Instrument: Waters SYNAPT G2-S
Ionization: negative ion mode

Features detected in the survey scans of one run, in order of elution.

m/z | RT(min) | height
171.028 | 1.64 | 7.2e2
787.173 | 1.64 | 5.7e2
465.018 | 1.64 | 5.0e2
244.119 | 1.64 | 4.9e2
357.188 | 1.64 | 4.6e2
236.091 | 1.64 | 4.4e2
456.967 | 1.64 | 4.1e2
360.127 | 1.65 | 2.8e3
224.090 | 1.65 | 1.8e3
286.061 | 1.65 | 9.4e2
292.140 | 1.65 | 8.5e2
513.080 | 1.65 | 4.6e2
676.205 | 1.65 | 4.1e2
292.077 | 1.68 | 1.0e3
744.253 | 1.68 | 9.4e2
529.046 | 1.68 | 5.0e2
881.238 | 1.68 | 4.9e2
722.270 | 1.68 | 4.4e2
541.138 | 1.68 | 4.4e2
459.195 | 1.68 | 4.2e2
405.096 | 1.70 | 3.0e3
451.105 | 1.70 | 2.5e3
565.100 | 1.70 | 1.8e3
587.082 | 1.70 | 1.2e3
487.083 | 1.70 | 1.0e3
360.065 | 1.70 | 9.8e2
182.046 | 1.70 | 9.7e2
655.068 | 1.70 | 8.8e2
633.086 | 1.70 | 7.5e2
212.054 | 1.70 | 7.2e2
551.032 | 1.70 | 6.9e2
138.056 | 1.70 | 6.5e2
701.074 | 1.70 | 5.0e2
465.101 | 1.70 | 4.9e2
286.092 | 1.70 | 4.4e2
619.020 | 1.70 | 4.3e2
519.093 | 1.72 | 1.7e3
473.081 | 1.72 | 8.2e2
334.049 | 1.72 | 5.5e2
428.052 | 1.72 | 5.1e2
541.070 | 1.72 | 4.5e2
157.012 | 1.73 | 7.0e2
454.193 | 1.73 | 4.8e2
172.061 | 1.75 | 6.3e2
330.116 | 1.77 | 7.7e2
237.091 | 1.77 | 7.6e2
244.889 | 1.79 | 6.9e2
154.947 | 1.79 | 4.6e2
304.914 | 1.80 | 5.2e2
394.889 | 1.80 | 4.5e2
591.177 | 1.82 | 7.3e2
213.039 | 1.82 | 5.0e2
316.947 | 1.84 | 1.5e3
145.051 | 1.84 | 1.3e3
166.911 | 1.84 | 8.4e2
137.036 | 1.84 | 6.4e2
148.900 | 1.84 | 5.8e2
203.050 | 1.84 | 5.5e2
180.973 | 1.87 | 1.3e3
271.037 | 1.87 | 6.8e2
194.905 | 1.88 | 1.7e3
240.910 | 1.88 | 8.2e2
339.867 | 1.88 | 7.5e2
310.930 | 1.88 | 7.0e2
254.926 | 1.88 | 4.7e2
112.986 | 1.90 | 4.1e3
452.922 | 1.90 | 8.6e2
272.882 | 1.90 | 6.4e2
534.841 | 1.90 | 5.8e2
466.854 | 1.90 | 5.7e2
224.939 | 1.90 | 5.0e2
514.892 | 1.90 | 4.1e2
230.068 | 1.90 | 4.1e2
174.956 | 1.92 | 4.0e3
248.960 | 1.92 | 2.7e3
226.877 | 1.92 | 5.2e2
430.839 | 1.92 | 4.8e2
292.986 | 1.92 | 4.2e2
242.943 | 1.93 | 1.3e3
378.918 | 1.93 | 9.6e2
588.896 | 1.93 | 6.6e2
218.983 | 1.93 | 4.9e2
427.134 | 1.93 | 4.5e2
330.879 | 1.95 | 9.1e2
398.867 | 1.95 | 7.5e2
520.908 | 1.95 | 5.5e2
150.916 | 1.97 | 1.3e3
130.966 | 1.97 | 1.2e3
244.887 | 1.97 | 6.3e2
518.869 | 1.97 | 4.1e2
446.905 | 1.99 | 4.5e2
184.877 | 2.00 | 5.5e2
153.017 | 2.02 | 9.5e2
221.004 | 2.02 | 8.0e2
341.027 | 2.07 | 1.3e3
435.007 | 2.07 | 8.7e2
382.992 | 2.07 | 5.0e2
450.880 | 2.07 | 4.8e2
228.893 | 2.07 | 4.6e2
470.128 | 2.08 | 2.3e3
367.020 | 2.08 | 1.6e3
589.124 | 2.08 | 1.3e3
404.974 | 2.08 | 8.9e2
509.011 | 2.08 | 7.2e2
419.042 | 2.08 | 5.4e2
657.109 | 2.10 | 4.3e2
611.142 | 2.13 | 4.0e2
513.963 | 2.15 | 4.7e2
707.969 | 2.15 | 4.5e2
445.121 | 2.17 | 4.5e2
238.870 | 2.17 | 4.3e2
565.978 | 2.19 | 5.8e2
571.994 | 2.20 | 8.8e2
639.981 | 2.20 | 6.4e2
437.023 | 2.20 | 5.5e2
633.961 | 2.23 | 5.2e2
89.025 | 2.23 | 4.2e2
430.003 | 2.25 | 1.0e3
304.914 | 2.25 | 4.7e2
359.984 | 2.28 | 9.4e2
497.990 | 2.28 | 8.6e2
431.167 | 2.28 | 7.9e2
266.089 | 2.30 | 2.2e3
441.024 | 2.30 | 7.1e2
312.095 | 2.32 | 1.5e3
134.047 | 2.34 | 4.6e3
394.105 | 2.34 | 5.6e2
369.036 | 2.35 | 4.7e2
232.028 | 2.37 | 2.0e3
212.054 | 2.37 | 1.9e3
299.062 | 2.37 | 1.0e3
281.124 | 2.37 | 6.1e2
331.127 | 2.39 | 4.4e3
144.067 | 2.39 | 3.6e3
311.123 | 2.39 | 6.5e2
274.025 | 2.39 | 6.1e2
74.025 | 2.39 | 6.0e2
399.113 | 2.39 | 4.9e2
267.094 | 2.39 | 4.4e2
633.965 | 2.43 | 4.3e2
504.007 | 2.45 | 1.2e3
284.023 | 2.45 | 4.4e2
436.020 | 2.47 | 2.9e3
365.136 | 2.47 | 8.3e2
267.108 | 2.47 | 5.3e2
365.134 | 2.48 | 6.5e2
277.087 | 2.50 | 4.7e2
368.033 | 2.52 | 3.3e3
187.109 | 2.52 | 4.1e2
362.016 | 2.54 | 1.8e3
144.046 | 2.54 | 8.5e2
295.032 | 2.54 | 7.7e2
258.039 | 2.54 | 5.4e2
190.052 | 2.54 | 5.3e2
276.085 | 2.55 | 2.5e3
310.001 | 2.55 | 1.3e3
549.076 | 2.55 | 1.0e3
394.138 | 2.55 | 7.4e2
556.094 | 2.55 | 7.1e2
377.112 | 2.55 | 6.0e2
623.080 | 2.57 | 1.8e3
488.108 | 2.57 | 1.3e3
617.062 | 2.57 | 8.7e2
759.055 | 2.57 | 6.1e2
685.048 | 2.57 | 5.4e2
878.120 | 2.57 | 5.2e2
220.008 | 2.57 | 4.9e2
266.011 | 2.57 | 4.2e2
419.119 | 2.60 | 4.5e3
674.165 | 2.60 | 4.0e3
413.102 | 2.60 | 3.9e3
793.239 | 2.60 | 3.4e3
405.163 | 2.60 | 2.7e3
299.063 | 2.60 | 2.4e3
532.175 | 2.60 | 2.3e3
912.310 | 2.60 | 2.1e3
548.146 | 2.60 | 2.0e3
429.074 | 2.60 | 1.8e3
742.153 | 2.60 | 1.8e3
861.224 | 2.60 | 1.6e3
481.089 | 2.60 | 1.5e3
980.298 | 2.60 | 1.3e3
600.162 | 2.60 | 1.3e3
374.086 | 2.60 | 1.2e3
408.126 | 2.60 | 1.1e3
668.149 | 2.60 | 1.1e3
929.213 | 2.60 | 1.0e3
736.136 | 2.60 | 1.0e3
691.067 | 2.60 | 8.9e2
752.108 | 2.60 | 6.4e2
477.077 | 2.60 | 5.0e2
493.063 | 2.60 | 5.0e2
497.062 | 2.60 | 4.9e2
565.051 | 2.60 | 4.6e2
479.055 | 2.60 | 4.5e2
221.068 | 2.60 | 4.4e2
664.137 | 2.60 | 4.2e2
633.037 | 2.60 | 4.1e2
555.093 | 2.62 | 3.5e3
103.055 | 2.62 | 3.2e3
222.030 | 2.62 | 3.1e3
513.183 | 2.62 | 2.7e3
72.009 | 2.62 | 1.5e3
341.084 | 2.62 | 1.3e3
810.138 | 2.62 | 9.1e2
263.996 | 2.62 | 8.3e2
596.151 | 2.62 | 6.2e2
878.130 | 2.62 | 6.1e2
700.243 | 2.62 | 6.0e2
592.221 | 2.62 | 5.7e2
167.021 | 2.62 | 5.3e2
423.152 | 2.62 | 5.3e2
445.135 | 2.62 | 5.2e2
338.086 | 2.62 | 5.0e2
409.090 | 2.62 | 4.8e2
108.021 | 2.62 | 4.5e2
300.046 | 2.63 | 2.0e3
545.064 | 2.63 | 5.4e2
231.081 | 2.67 | 5.7e2
588.892 | 2.68 | 4.4e2
241.083 | 2.68 | 4.3e2
194.905 | 2.70 | 1.0e3
240.910 | 2.70 | 6.5e2
354.076 | 2.70 | 4.8e2
150.916 | 2.72 | 7.6e2
278.102 | 2.72 | 5.3e2
260.092 | 2.72 | 4.7e2
270.075 | 2.72 | 4.4e2
304.080 | 2.74 | 1.0e3
326.123 | 2.74 | 1.0e3
248.092 | 2.74 | 4.4e2
394.110 | 2.75 | 3.4e3
326.061 | 2.75 | 1.5e3
388.032 | 2.75 | 6.5e2
348.105 | 2.75 | 6.4e2
675.235 | 2.75 | 6.2e2
524.006 | 2.75 | 5.2e2
533.113 | 2.75 | 5.0e2
566.121 | 2.78 | 2.9e3
258.074 | 2.78 | 2.5e3
394.048 | 2.78 | 1.8e3
267.074 | 2.78 | 1.2e3
462.035 | 2.78 | 1.0e3
530.021 | 2.78 | 9.1e2
572.113 | 2.78 | 8.1e2
318.096 | 2.78 | 6.9e2
108.020 | 2.78 | 5.1e2
298.940 | 2.78 | 4.2e2
236.092 | 2.80 | 1.8e3
320.044 | 2.80 | 9.8e2
384.082 | 2.80 | 5.7e2
162.894 | 2.80 | 5.6e2
456.017 | 2.80 | 5.0e2
265.083 | 2.82 | 2.4e3
287.065 | 2.83 | 7.7e2
355.052 | 2.83 | 7.4e2
571.128 | 2.85 | 1.2e3
243.880 | 2.85 | 1.1e3
240.064 | 2.85 | 4.0e2
272.882 | 2.87 | 5.0e2
254.917 | 2.88 | 4.9e2
184.876 | 2.90 | 4.5e2
249.062 | 2.92 | 4.2e3
304.096 | 2.92 | 1.5e3
135.031 | 2.92 | 1.4e3
317.049 | 2.92 | 1.3e3
202.018 | 2.92 | 7.4e2
224.938 | 2.92 | 6.2e2
240.871 | 2.92 | 4.2e2
566.121 | 2.96 | 4.6e3
588.103 | 2.96 | 1.9e3
610.084 | 2.96 | 1.4e3
364.101 | 2.96 | 8.2e2
446.904 | 2.96 | 6.1e2
398.866 | 2.98 | 7.4e2
452.921 | 3.00 | 1.4e3
728.171 | 3.00 | 4.8e2
595.141 | 3.03 | 1.3e3
411.108 | 3.05 | 2.6e3
433.090 | 3.05 | 6.8e2
289.885 | 3.05 | 6.5e2
199.022 | 3.05 | 4.5e2
444.046 | 3.07 | 1.2e3
370.043 | 3.07 | 1.0e3
490.052 | 3.07 | 9.7e2
580.020 | 3.07 | 4.2e2
308.072 | 3.08 | 4.2e3
459.194 | 3.08 | 3.2e3
240.085 | 3.08 | 3.1e3
146.082 | 3.08 | 2.4e3
302.055 | 3.08 | 1.9e3
354.077 | 3.08 | 1.8e3
376.059 | 3.08 | 1.8e3
422.065 | 3.08 | 1.2e3
330.116 | 3.08 | 1.1e3
272.022 | 3.08 | 9.5e2
438.029 | 3.08 | 6.7e2
558.038 | 3.08 | 6.2e2
512.034 | 3.08 | 6.1e2
506.016 | 3.08 | 5.9e2
407.995 | 3.08 | 4.1e2
626.024 | 3.08 | 4.0e2
382.100 | 3.10 | 7.2e2
728.099 | 3.12 | 4.0e3
796.086 | 3.12 | 1.3e3
389.061 | 3.12 | 1.0e3
864.072 | 3.12 | 9.0e2
700.104 | 3.12 | 8.2e2
341.565 | 3.12 | 7.9e2
722.085 | 3.12 | 7.3e2
738.056 | 3.12 | 6.0e2
744.070 | 3.12 | 5.3e2
357.088 | 3.12 | 4.9e2
750.083 | 3.12 | 4.6e2
790.072 | 3.12 | 4.4e2
366.583 | 3.12 | 4.1e2
824.206 | 3.15 | 1.5e3
846.189 | 3.15 | 8.4e2
868.170 | 3.15 | 5.4e2
932.062 | 3.15 | 4.3e2
582.876 | 3.15 | 4.2e2
322.096 | 3.16 | 2.2e3
368.101 | 3.16 | 8.1e2
396.126 | 3.18 | 1.2e3
466.854 | 3.18 | 4.1e2
330.879 | 3.20 | 7.8e2
243.045 | 3.20 | 4.6e2
518.869 | 3.22 | 6.6e2
318.112 | 3.22 | 4.0e2
292.925 | 3.25 | 5.0e2
366.079 | 3.27 | 2.2e3
388.061 | 3.27 | 1.8e3
562.128 | 3.27 | 8.3e2
117.056 | 3.27 | 7.8e2
185.043 | 3.27 | 6.1e2
390.060 | 3.27 | 4.2e2
204.053 | 3.28 | 7.6e2
322.904 | 3.30 | 4.6e2
248.079 | 3.33 | 2.7e3
639.173 | 3.33 | 2.5e3
379.170 | 3.33 | 9.2e2
107.036 | 3.33 | 5.4e2
363.127 | 3.35 | 3.8e3
323.088 | 3.35 | 1.9e3
317.121 | 3.35 | 9.9e2
431.113 | 3.35 | 7.9e2
499.100 | 3.35 | 5.4e2
235.020 | 3.40 | 1.2e3
370.994 | 3.40 | 4.7e2
167.033 | 3.42 | 2.7e3
303.007 | 3.42 | 9.5e2
145.051 | 3.42 | 5.8e2
229.003 | 3.42 | 5.0e2
438.983 | 3.42 | 4.0e2
562.128 | 3.43 | 1.3e3
410.131 | 3.43 | 1.2e3
172.992 | 3.43 | 1.1e3
584.108 | 3.43 | 4.4e2
249.037 | 3.48 | 2.1e3
163.040 | 3.48 | 1.9e3
203.032 | 3.48 | 1.5e3
271.020 | 3.48 | 1.2e3
135.045 | 3.48 | 1.1e3
406.992 | 3.48 | 9.3e2
339.007 | 3.48 | 9.2e2
407.123 | 3.48 | 7.2e2
119.051 | 3.48 | 4.1e2
275.105 | 3.51 | 4.4e2
433.122 | 3.53 | 8.0e2
156.067 | 3.55 | 8.0e2
362.208 | 3.56 | 4.1e2
447.106 | 3.58 | 2.2e3
493.112 | 3.58 | 8.4e2
290.188 | 3.60 | 9.1e2
610.281 | 3.62 | 5.9e2
222.077 | 3.62 | 4.5e2
611.002 | 3.63 | 8.7e2
263.039 | 3.63 | 5.6e2
293.052 | 3.65 | 4.7e3
407.044 | 3.65 | 3.0e3
287.034 | 3.65 | 2.7e3
361.038 | 3.65 | 2.5e3
475.030 | 3.65 | 2.5e3
565.127 | 3.65 | 2.5e3
497.140 | 3.65 | 2.4e3
190.055 | 3.65 | 2.4e3
116.051 | 3.65 | 2.3e3
261.041 | 3.65 | 2.2e3
339.057 | 3.65 | 2.1e3
429.026 | 3.65 | 2.0e3
159.093 | 3.65 | 2.0e3
333.041 | 3.65 | 1.9e3
142.066 | 3.65 | 1.9e3
451.135 | 3.65 | 1.9e3
543.017 | 3.65 | 1.5e3
401.026 | 3.65 | 1.4e3
701.100 | 3.65 | 1.4e3
537.000 | 3.65 | 1.2e3
315.095 | 3.65 | 1.0e3
678.992 | 3.65 | 9.1e2
